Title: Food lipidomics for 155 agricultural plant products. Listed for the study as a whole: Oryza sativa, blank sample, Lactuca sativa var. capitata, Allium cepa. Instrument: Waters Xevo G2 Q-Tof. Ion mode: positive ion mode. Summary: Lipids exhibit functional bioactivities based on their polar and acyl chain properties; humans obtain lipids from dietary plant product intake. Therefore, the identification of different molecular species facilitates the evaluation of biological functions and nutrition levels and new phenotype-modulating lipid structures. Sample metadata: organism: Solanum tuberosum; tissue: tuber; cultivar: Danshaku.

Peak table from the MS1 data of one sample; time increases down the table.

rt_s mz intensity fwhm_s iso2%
569 155.106 2.2e2 1 -
569 128.104 3.6e2 2 -
569 207.161 2.2e2 2 -
570 892.843 3.1e2 1 -
570 301.217 5.5e2 2 -
570 427.379 7.0e2 3 -
570 190.955 6.5e2 2 -
571 199.172 3.4e2 2 -
571 155.121 3.8e2 2 -
571 217.104 2.7e2 2 -
572 129.106 3.6e2 2 -
572 1010.913 3.5e2 2 -
572 151.126 3.2e2 1 -
572 694.658 3.2e2 2 -
572 931.861 5.0e2 1 -
572 114.092 2.7e2 7 -
572 149.018 2.6e2 2 -
573 170.151 3.4e2 2 -
573 125.104 2.7e2 2 -
573 969.876 6.2e2 2 -
573 151.122 5.1e2 2 -
573 156.139 4.3e2 4 -
573 129.101 3.4e2 7 -
573 279.167 2.2e2 3 -
573 427.375 5.3e2 3 -
573 155.116 4.8e2 2 -
573 128.107 4.4e2 4 -
573 139.041 2.8e2 2 -
574 171.139 3.6e2 4 -
574 111.093 2.7e2 3 -
574 219.171 2.2e2 2 -
574 147.929 7.1e2 2 -
574 969.867 6.1e2 1 -
574 207.156 3.7e2 2 -
574 137.106 3.7e2 3 -
574 930.851 2.8e2 1 -
575 199.173 2.6e2 2 -
575 209.081 2.3e2 3 -
575 139.122 4.7e2 5 -
575 147.936 4.6e2 2 -
575 151.125 3.8e2 2 -
575 997.877 3.7e2 2 -
575 142.121 3.1e2 4 -
575 1010.922 2.5e2 2 -
575 251.133 2.8e2 3 -
575 1366.436 2.3e2 3 -
576 301.211 3.6e2 2 -
576 155.118 3.2e2 6 -
576 958.874 3.1e2 1 -
576 998.900 2.8e2 4 -
576 956.876 6.9e2 3 -
576 128.109 3.1e2 3 -
576 450.351 2.8e2 1 -
576 931.873 2.3e2 3 -
576 714.508 3.8e2 2 -
576 930.838 5.2e2 2 -
576 125.107 4.6e2 3 -
577 450.362 3.4e2 1 -
577 151.128 2.6e2 2 -
577 392.290 2.8e2 2 -
578 852.812 3.0e2 2 -
578 129.101 2.9e2 5 -
578 165.139 2.7e2 2 -
578 997.890 2.2e2 4 -
578 427.380 3.6e2 4 -
578 207.157 3.5e2 5 -
578 301.221 3.3e2 4 -
578 199.173 2.5e2 1 -
578 251.131 2.3e2 2 -
579 183.149 4.4e2 1 -
579 167.036 4.7e2 3 -
579 142.125 3.5e2 1 -
579 158.156 3.7e2 2 -
579 690.508 3.5e2 2 -
580 1038.992 5.3e2 2 -
580 129.108 2.9e2 3 -
580 190.956 8.0e2 3 -
580 450.334 2.7e2 1 -
580 392.293 6.4e2 2 -
580 125.106 3.6e2 6 -
580 206.154 3.3e2 2 -
580 142.120 2.6e2 3 -
580 279.155 4.0e2 4 -
580 279.090 3.8e2 1 -
581 199.169 2.8e2 2 -
581 131.035 2.6e2 1 -
581 171.133 3.6e2 3 -
581 151.121 3.3e2 2 -
581 758.576 2.8e2 5 -
582 149.017 4.5e2 2 -
582 183.146 3.7e2 3 -
582 137.108 3.1e2 5 -
583 139.124 4.2e2 1 -
583 207.160 3.4e2 4 -
583 450.357 2.8e2 2 -
583 128.107 4.5e2 3 -
583 199.173 2.4e2 2 -
583 207.154 2.2e2 3 -
583 880.850 6.8e2 1 -
583 183.151 4.5e2 2 -
